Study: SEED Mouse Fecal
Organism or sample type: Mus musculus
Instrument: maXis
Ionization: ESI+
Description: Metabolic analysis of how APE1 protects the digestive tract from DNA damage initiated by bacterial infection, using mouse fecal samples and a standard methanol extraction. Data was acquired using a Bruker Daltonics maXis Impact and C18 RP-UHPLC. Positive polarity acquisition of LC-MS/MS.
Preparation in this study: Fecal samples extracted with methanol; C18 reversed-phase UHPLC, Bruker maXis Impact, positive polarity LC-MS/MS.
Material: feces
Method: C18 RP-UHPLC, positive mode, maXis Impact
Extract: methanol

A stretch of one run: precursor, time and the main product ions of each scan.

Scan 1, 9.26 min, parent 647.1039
115.075 35
117.091 100
123.041 32
133.085 29
175.132 54
177.111 23
197.077 30
313.199 24
329.157 42
349.181 40
360.211 24
389.252 69
407.221 30
418.251 29
447.287 60
476.291 26
505.327 51
534.330 26
563.367 53
621.417 30
639.387 31
645.490 55

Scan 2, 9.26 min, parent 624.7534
393.971 3
455.986 2
475.992 2
477.988 4
540.004 11
558.015 4
622.027 100
623.029 17

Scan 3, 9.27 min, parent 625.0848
393.968 3
455.985 3
475.992 3
477.986 4
540.004 13
558.014 4
622.026 100
623.029 18
625.078 20

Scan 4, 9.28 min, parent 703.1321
89.059 1
99.081 2
115.074 2
117.090 3
123.041 2
133.086 3
137.056 1
157.121 2
175.133 4
177.110 2
181.084 1
197.077 1
233.171 1
329.154 1
393.209 1
477.298 1
505.327 1
593.379 1
695.449 1
700.442 1
701.429 1
703.127 100

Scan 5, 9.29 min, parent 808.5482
89.060 1
99.081 1
115.075 1
117.091 2
123.041 1
133.085 2
157.103 1
157.122 1
175.132 2
177.111 1
233.174 1
375.230 1
389.247 1
447.290 2
491.318 1
505.334 1
563.375 1
607.400 1
621.413 1
723.481 1
756.480 1
808.548 100

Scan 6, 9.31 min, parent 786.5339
99.080 1
108.084 1
117.090 3
133.085 1
157.102 1
157.120 1
175.132 2
186.122 1
233.173 1
389.249 2
447.290 2
505.332 2
563.375 2
621.414 2
679.455 1
727.135 1
732.141 1
732.475 2
732.809 1
737.496 1
783.866 1
786.534 100

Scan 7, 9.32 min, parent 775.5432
99.080 21
115.075 29
117.090 88
157.102 21
157.121 35
175.131 76
186.122 33
233.173 47
313.197 23
331.207 39
389.248 91
447.290 100
448.293 25
505.331 92
563.371 81
564.376 22
621.413 56
679.454 59
680.459 22
717.468 32
717.799 30
737.497 46

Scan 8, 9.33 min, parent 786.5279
115.074 1
117.089 2
133.083 1
157.101 1
157.119 1
175.130 1
186.120 1
233.171 1
313.195 1
331.205 1
389.244 2
447.288 2
505.328 2
563.368 2
621.410 2
622.414 1
679.450 1
680.460 1
732.470 1
732.807 1
737.489 1
786.527 100

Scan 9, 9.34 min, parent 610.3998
87.045 2
99.079 2
115.073 2
117.088 4
123.039 4
133.084 2
175.131 5
181.079 3
193.079 2
197.076 2
237.105 2
295.149 2
313.196 2
331.207 2
389.245 4
391.228 2
447.289 4
497.812 2
503.314 2
505.325 3
563.365 3
610.396 100

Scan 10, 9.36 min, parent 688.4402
87.042 1
99.078 2
115.071 2
117.088 4
123.040 2
133.082 2
157.117 2
175.128 2
181.079 1
233.169 2
329.148 2
389.237 1
393.200 2
437.223 1
447.281 2
505.319 2
553.306 1
563.361 1
621.400 1
669.392 1
679.441 2
688.437 100

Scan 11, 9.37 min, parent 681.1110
99.078 32
115.074 40
117.088 100
123.038 35
133.082 62
157.118 29
166.086 31
175.128 64
389.235 52
393.201 43
411.237 38
440.253 31
447.278 46
498.300 36
505.317 45
527.318 39
563.360 36
621.402 43
678.082 40
678.421 36
678.754 45
679.441 51

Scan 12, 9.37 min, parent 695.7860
115.072 94
117.088 100
123.038 53
133.083 66
157.118 59
175.127 94
197.071 48
389.241 89
404.230 47
433.248 57
437.224 61
447.280 99
462.267 53
491.286 58
505.321 93
563.362 75
611.345 65
621.403 77
673.760 60
679.447 53
692.758 51
693.424 53

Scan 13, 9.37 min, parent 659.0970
87.042 44
99.078 44
115.073 37
117.088 97
123.039 48
133.083 67
137.054 32
157.118 53
175.127 100
181.078 43
195.093 40
329.149 36
333.179 32
349.175 34
389.241 34
407.213 45
447.278 44
505.321 35
521.313 32
581.337 36
607.385 33
657.493 36

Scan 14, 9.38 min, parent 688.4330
99.077 2
115.070 2
117.087 3
123.037 2
137.052 1
175.126 3
177.106 1
223.056 1
233.166 1
329.145 1
355.056 2
359.016 1
389.236 3
411.230 1
440.252 1
447.275 3
505.316 3
563.359 2
621.395 1
679.434 1
683.398 1
688.430 100

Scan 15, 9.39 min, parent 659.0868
87.041 1
89.057 2
99.077 2
108.082 1
115.071 2
117.087 4
123.037 2
133.081 2
157.115 1
175.126 3
177.107 1
349.171 1
363.188 1
389.238 1
447.273 1
465.250 2
505.312 2
523.290 2
581.330 1
639.371 2
657.483 1
659.079 100

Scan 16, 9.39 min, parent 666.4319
87.041 28
99.077 28
117.087 100
133.080 49
175.127 60
233.165 33
341.004 41
349.170 64
359.016 64
360.018 28
389.232 62
407.209 32
418.237 33
447.272 87
476.277 39
505.312 61
534.320 37
563.351 47
621.394 45
663.406 30
663.733 28
664.067 27

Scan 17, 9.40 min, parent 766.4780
87.041 2
89.056 1
99.077 2
108.081 1
115.071 3
117.087 4
123.037 1
133.082 2
147.095 1
157.117 2
166.083 1
175.126 3
233.166 1
447.265 1
593.363 1
637.387 1
712.100 1
712.437 1
712.776 1
751.458 1
751.797 1
766.476 100

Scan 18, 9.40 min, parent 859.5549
99.077 1
115.070 1
117.087 2
123.037 1
133.080 1
157.117 1
175.127 2
186.118 1
233.167 1
389.236 1
419.244 1
447.276 1
477.289 1
505.321 1
535.324 1
563.357 1
593.364 1
651.406 1
709.448 1
767.486 1
825.519 1
859.554 100

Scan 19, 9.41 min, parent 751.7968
87.040 1
89.055 2
99.076 1
115.070 1
117.085 2
123.036 1
133.080 3
144.070 1
157.116 1
175.124 2
177.104 1
197.070 1
233.165 1
405.229 1
425.246 1
476.275 1
505.297 1
563.330 1
593.363 1
697.416 1
698.091 1
751.794 100

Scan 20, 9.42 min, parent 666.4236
99.076 42
115.071 45
117.086 100
123.037 34
133.080 34
157.115 36
175.124 57
177.104 38
233.163 31
313.184 33
349.173 48
380.227 42
389.226 79
407.205 35
418.237 38
447.268 100
476.272 42
505.307 81
534.313 34
563.346 65
581.322 29
621.386 59

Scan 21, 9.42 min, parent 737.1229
87.040 1
89.056 1
99.076 1
115.070 1
117.086 3
123.036 1
133.080 2
157.114 1
175.124 2
177.104 1
233.164 1
349.165 1
391.212 1
393.189 1
419.239 1
421.219 1
437.209 1
682.750 1
683.082 1
683.398 1
725.434 1
737.120 100

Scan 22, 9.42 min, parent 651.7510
117.086 39
133.079 16
157.115 15
175.125 26
177.104 11
233.164 11
305.144 11
363.183 14
367.204 13
389.234 22
396.224 13
421.224 12
425.240 14
447.273 26
454.261 21
483.282 14
505.311 17
563.351 13
621.386 14
649.389 11
649.889 43
650.139 100

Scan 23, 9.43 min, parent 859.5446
87.040 1
89.056 1
99.076 1
115.070 1
117.050 1
117.086 3
123.036 1
133.080 1
157.114 1
175.126 2
233.164 1
389.228 1
419.244 1
447.275 2
477.276 1
505.312 2
535.317 1
563.352 1
593.353 1
621.388 1
651.406 1
859.543 100

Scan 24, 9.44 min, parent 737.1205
87.040 1
89.056 2
99.075 2
115.069 2
117.085 3
123.035 1
133.079 2
144.070 1
157.113 1
175.125 1
177.103 1
197.069 1
233.162 1
381.213 1
393.192 1
419.236 1
651.398 1
682.745 1
683.076 1
683.413 1
735.444 1
737.117 100

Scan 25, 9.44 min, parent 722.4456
87.040 1
89.056 1
99.076 2
115.069 2
117.085 3
123.036 1
133.079 2
157.115 1
175.125 2
177.105 1
233.164 2
377.195 1
391.209 1
463.269 1
651.397 1
668.404 1
719.425 3
719.678 3
719.929 3
720.177 2
720.434 1
722.442 100

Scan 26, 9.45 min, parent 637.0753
87.040 39
115.070 44
117.085 86
133.079 56
175.123 91
233.162 62
313.182 55
319.157 58
331.191 46
374.208 38
377.197 47
389.233 88
403.230 67
435.236 48
447.270 100
461.266 52
461.768 41
490.289 38
505.309 65
519.309 50
563.352 46
634.381 46

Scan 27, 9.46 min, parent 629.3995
87.041 19
89.055 15
99.076 16
108.081 17
115.070 23
117.086 49
123.035 23
133.080 16
157.114 23
175.124 29
233.163 18
319.157 15
377.197 17
389.233 25
391.213 15
435.235 20
447.271 27
493.272 19
505.310 14
551.313 15
609.350 15
627.872 100

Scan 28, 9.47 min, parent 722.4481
87.040 2
89.056 1
99.076 2
115.070 2
117.086 3
123.036 2
133.080 2
157.116 1
175.126 2
233.165 1
389.225 1
446.261 1
447.268 1
490.287 1
505.309 1
668.079 1
719.427 2
719.681 2
719.931 2
720.184 2
720.437 1
722.446 100

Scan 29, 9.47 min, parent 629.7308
87.041 2
99.076 2
115.070 2
117.085 3
123.035 2
133.082 1
157.117 2
175.124 3
233.163 2
377.197 2
389.233 3
435.236 2
447.273 3
468.280 2
505.312 2
551.317 1
563.354 2
609.359 2
621.385 1
627.875 9
628.128 12
629.724 100

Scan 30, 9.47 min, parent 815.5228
99.076 1
115.071 1
117.086 2
157.096 1
157.114 1
175.125 2
186.116 1
233.165 1
331.193 1
389.234 1
447.273 2
505.313 2
563.351 1
621.391 2
679.429 1
737.468 1
795.503 1
815.521 100

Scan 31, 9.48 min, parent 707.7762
87.040 1
89.056 1
99.077 2
108.081 1
115.070 2
117.085 3
123.036 1
133.080 2
157.115 2
175.125 2
177.104 1
197.070 1
233.165 1
363.179 1
377.195 1
389.236 1
421.223 1
463.269 1
519.311 1
653.387 1
683.393 1
707.770 100

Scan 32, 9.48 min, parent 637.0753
99.076 45
115.070 64
117.087 100
123.036 47
133.080 38
175.125 56
233.165 40
374.209 53
377.196 62
389.233 93
403.230 39
409.249 37
432.253 55
438.269 45
447.273 100
461.270 44
467.285 38
490.290 63
505.314 75
563.352 53
621.390 45
635.388 42

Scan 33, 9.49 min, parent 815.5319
99.077 1
115.071 1
117.087 1
157.097 1
157.117 1
175.127 1
186.117 1
233.167 1
389.238 1
447.278 2
505.318 1
563.359 1
621.398 2
622.398 1
679.439 1
737.479 1
795.519 1
815.532 100

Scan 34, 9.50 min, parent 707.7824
87.041 1
89.057 1
99.077 1
115.072 2
117.088 3
123.037 1
133.081 2
157.117 1
175.127 3
177.107 1
233.165 1
389.232 1
393.198 1
419.250 1
437.221 1
447.279 1
505.314 1
621.399 1
653.398 1
669.381 1
679.432 1
707.779 100

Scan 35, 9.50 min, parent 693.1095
87.042 2
89.057 2
99.077 1
108.082 1
115.072 2
117.087 3
123.037 1
133.081 2
157.116 2
175.127 2
177.109 1
197.071 1
233.167 2
347.196 1
391.218 1
395.235 1
405.233 1
419.246 1
463.270 1
493.279 1
651.410 1
693.104 100

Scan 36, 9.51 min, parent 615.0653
87.042 1
99.076 1
108.083 1
115.072 2
117.087 4
123.038 2
137.052 1
157.117 2
175.127 2
233.167 1
329.147 1
389.238 3
391.220 2
405.235 1
417.250 1
447.277 3
449.258 2
475.290 1
505.318 2
563.357 2
579.348 1
615.058 100

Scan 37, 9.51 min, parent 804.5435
115.071 12
117.087 29
157.098 11
157.116 13
175.126 24
186.117 10
233.168 14
331.200 13
389.238 30
447.279 35
448.284 9
505.318 31
563.359 28
621.400 28
679.438 24
737.479 21
795.518 13
800.500 32
800.835 100
801.168 74
801.503 34
801.836 12

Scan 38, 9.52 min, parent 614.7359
87.043 1
115.073 1
117.089 3
123.040 1
133.083 1
137.055 2
157.120 1
175.130 2
181.081 1
197.075 2
233.172 1
331.206 1
389.242 4
405.241 1
417.255 1
446.277 1
447.285 4
449.265 1
504.317 1
505.326 3
563.365 2
614.732 100

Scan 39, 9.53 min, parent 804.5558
115.073 9
117.089 25
157.119 11
175.130 23
186.120 10
233.170 12
331.203 9
389.244 26
447.286 30
505.327 26
563.367 22
564.368 9
621.408 22
679.449 20
680.454 9
737.490 17
795.530 13
800.513 38
800.846 100
801.181 80
801.516 35
801.850 11

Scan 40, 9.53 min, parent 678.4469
87.043 1
89.058 2
99.079 1
108.083 1
115.074 2
117.089 5
133.084 2
157.119 2
175.129 3
177.110 1
233.171 1
347.197 1
405.238 1
419.254 1
447.285 1
675.421 7
675.674 10
675.924 8
676.175 6
676.427 3
676.678 1
678.439 100

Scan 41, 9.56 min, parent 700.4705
117.090 100
133.085 42
157.121 36
175.130 75
233.173 37
389.247 75
393.205 58
411.244 44
440.263 47
447.289 64
469.283 48
498.303 39
505.329 57
527.324 48
556.345 37
563.367 55
621.414 36
678.110 39
678.448 37
679.453 37
697.442 78
697.688 36

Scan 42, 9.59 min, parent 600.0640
115.075 2
117.090 2
123.040 4
137.056 1
181.084 2
193.081 1
197.078 2
209.077 2
223.093 1
237.109 1
295.151 1
313.157 1
329.154 2
331.207 1
389.246 3
438.278 1
447.287 3
505.331 2
535.341 1
563.372 2
593.385 2
600.064 100

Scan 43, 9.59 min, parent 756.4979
87.044 1
89.060 1
99.080 1
115.073 1
117.090 2
123.041 1
133.085 2
157.121 1
175.132 2
177.111 1
233.173 1
349.180 1
393.208 1
447.281 1
461.289 1
505.320 1
519.322 1
623.393 1
653.405 1
702.452 1
753.497 1
756.495 100

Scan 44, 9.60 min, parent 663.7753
87.044 1
99.080 1
115.075 2
117.090 3
133.085 2
157.121 2
175.132 2
233.174 1
389.246 2
403.245 1
432.270 1
447.288 2
461.285 1
479.282 1
505.331 2
537.322 1
563.376 1
595.362 1
609.381 1
621.416 1
653.406 1
663.771 100

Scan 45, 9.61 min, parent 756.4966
87.043 1
89.059 1
99.080 1
115.075 1
117.090 2
123.040 1
133.085 2
144.076 1
157.121 1
175.132 1
177.111 1
197.076 1
233.172 1
389.236 1
461.282 1
490.302 1
623.393 1
695.442 1
702.121 1
741.487 1
741.819 1
756.495 100

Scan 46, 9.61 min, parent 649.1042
87.044 3
99.080 2
108.084 3
115.074 3
117.090 4
133.085 2
157.121 2
175.131 4
197.077 1
233.171 2
377.214 1
389.249 2
391.231 1
435.255 2
447.289 2
449.270 1
493.293 2
505.330 3
551.335 2
563.374 2
621.413 2
649.096 100

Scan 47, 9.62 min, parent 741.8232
87.044 1
89.059 1
99.080 1
108.085 1
115.074 1
117.090 2
123.040 1
133.085 1
157.121 1
175.132 2
177.111 1
233.172 1
305.156 1
349.183 1
405.245 1
461.286 1
563.358 1
687.445 1
687.778 1
688.105 1
725.458 1
741.819 100

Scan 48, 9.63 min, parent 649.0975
81.030 1
87.044 2
99.080 1
108.084 1
115.074 2
117.088 3
123.040 1
157.119 1
175.130 2
233.171 1
319.167 1
377.209 1
389.245 2
391.226 1
435.251 2
439.272 1
447.286 3
493.293 1
505.327 2
563.372 2
621.409 1
649.092 100

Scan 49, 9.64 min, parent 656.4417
115.073 32
117.089 48
133.084 33
175.131 40
233.171 33
377.210 30
380.240 29
389.247 47
403.244 31
432.265 34
438.281 26
447.287 56
461.284 39
505.326 44
519.329 26
563.374 29
621.409 26
653.411 80
653.664 100
653.917 82
654.164 41
654.419 30

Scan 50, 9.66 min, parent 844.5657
99.079 1
115.074 1
117.089 2
157.117 1
175.129 1
186.120 1
233.171 1
389.244 1
447.286 2
505.324 2
563.367 1
564.369 1
621.407 2
622.409 1
679.445 1
680.449 1
737.489 1
738.496 1
795.529 1
844.565 100

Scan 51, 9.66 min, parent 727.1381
87.043 1
89.058 1
99.079 1
108.083 1
115.073 1
117.089 2
123.039 1
133.083 1
157.120 1
175.129 2
177.108 1
233.169 1
361.213 1
424.252 1
447.281 1
563.360 1
709.459 1
711.440 1
712.457 1
723.455 2
723.707 1
727.136 100

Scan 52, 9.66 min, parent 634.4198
87.043 2
99.078 1
108.084 1
117.089 3
157.118 2
175.129 3
233.170 1
371.233 1
389.243 2
391.223 1
405.237 1
447.284 3
449.263 1
505.326 3
563.364 2
621.403 2
631.396 6
631.645 9
631.896 7
632.148 4
632.402 2
634.413 100

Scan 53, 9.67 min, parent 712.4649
87.043 1
89.058 1
99.079 1
108.083 1
115.073 2
117.088 3
123.038 1
133.083 2
157.119 1
175.130 2
177.109 1
181.079 1
197.076 1
233.168 1
391.225 1
405.241 1
419.252 1
449.264 1
468.293 1
505.314 1
709.454 1
712.460 100

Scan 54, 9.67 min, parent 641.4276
89.058 35
115.073 50
117.089 67
123.039 45
133.083 36
175.129 70
177.108 41
313.191 34
333.183 36
380.237 47
381.229 45
389.244 81
391.222 49
409.255 52
438.277 38
439.270 64
447.285 100
449.265 42
468.289 58
497.310 42
505.325 55
563.364 34

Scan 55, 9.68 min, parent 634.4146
99.079 1
115.073 1
117.089 3
175.129 1
233.170 1
313.193 1
329.151 1
347.200 1
389.241 3
446.277 1
447.283 3
449.260 1
463.277 1
505.325 2
563.367 2
621.402 1
631.396 4
631.647 6
631.898 4
632.148 3
632.400 1
634.411 100

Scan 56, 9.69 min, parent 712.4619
87.042 1
89.059 1
99.078 1
115.073 1
117.089 2
123.038 1
133.083 2
157.119 1
175.129 2
177.110 1
233.169 1
389.239 1
393.198 1
417.256 1
432.260 1
447.284 1
449.264 1
505.316 1
563.365 1
679.445 1
709.462 1
712.459 100

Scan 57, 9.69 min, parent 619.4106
108.083 3
115.074 3
117.089 4
157.118 2
175.130 4
233.171 3
331.945 3
347.197 2
389.242 5
393.963 5
405.239 2
413.968 4
415.964 3
447.283 4
455.976 5
475.985 5
477.979 10
505.324 3
539.995 27
558.006 9
563.365 3
619.402 100

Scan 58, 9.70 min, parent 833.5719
99.078 30
115.073 35
117.088 79
157.100 29
157.118 39
175.129 72
186.120 33
233.169 39
313.192 27
331.202 29
389.244 84
447.283 100
505.324 89
563.365 79
621.407 82
622.410 24
679.446 79
680.450 23
737.489 61
738.489 26
795.527 49
796.529 23

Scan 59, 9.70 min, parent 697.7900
87.043 2
89.058 1
99.078 2
115.073 2
117.088 3
123.039 1
133.083 2
157.119 2
175.128 2
177.109 1
233.170 1
389.241 1
405.235 1
417.256 1
419.254 1
447.283 1
505.320 1
563.365 1
593.377 1
637.399 1
695.442 1
697.784 100

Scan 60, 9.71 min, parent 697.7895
87.042 1
89.058 1
99.079 2
108.083 1
115.073 1
117.089 3
133.083 1
157.118 1
175.130 2
177.110 1
233.170 1
349.176 1
361.213 1
447.281 1
449.264 1
468.286 1
505.324 1
507.305 1
621.404 1
679.448 1
695.437 1
697.785 100

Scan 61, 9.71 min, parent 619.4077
87.043 1
108.084 1
117.089 3
157.118 1
175.129 2
331.949 2
351.954 1
389.244 2
393.963 4
405.239 1
413.968 3
415.964 2
447.284 3
455.979 4
475.984 5
477.980 8
505.326 2
539.996 19
540.999 2
558.007 7
563.363 2
619.403 100

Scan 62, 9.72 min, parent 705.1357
99.079 50
115.073 64
117.088 97
133.084 51
157.118 63
175.129 82
177.109 37
233.171 35
349.176 62
389.237 70
407.215 44
418.244 60
447.277 100
476.284 58
505.315 80
534.327 39
563.359 61
621.401 51
679.447 63
697.423 36
701.442 47
701.692 42

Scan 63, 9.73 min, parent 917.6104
99.078 1
117.089 2
157.118 1
175.129 2
186.120 1
233.171 1
389.243 1
447.284 1
477.290 1
505.325 1
535.336 1
563.362 1
593.372 1
621.404 1
651.419 1
679.446 1
709.457 1
737.489 1
767.498 1
825.539 1
913.583 1
917.610 100
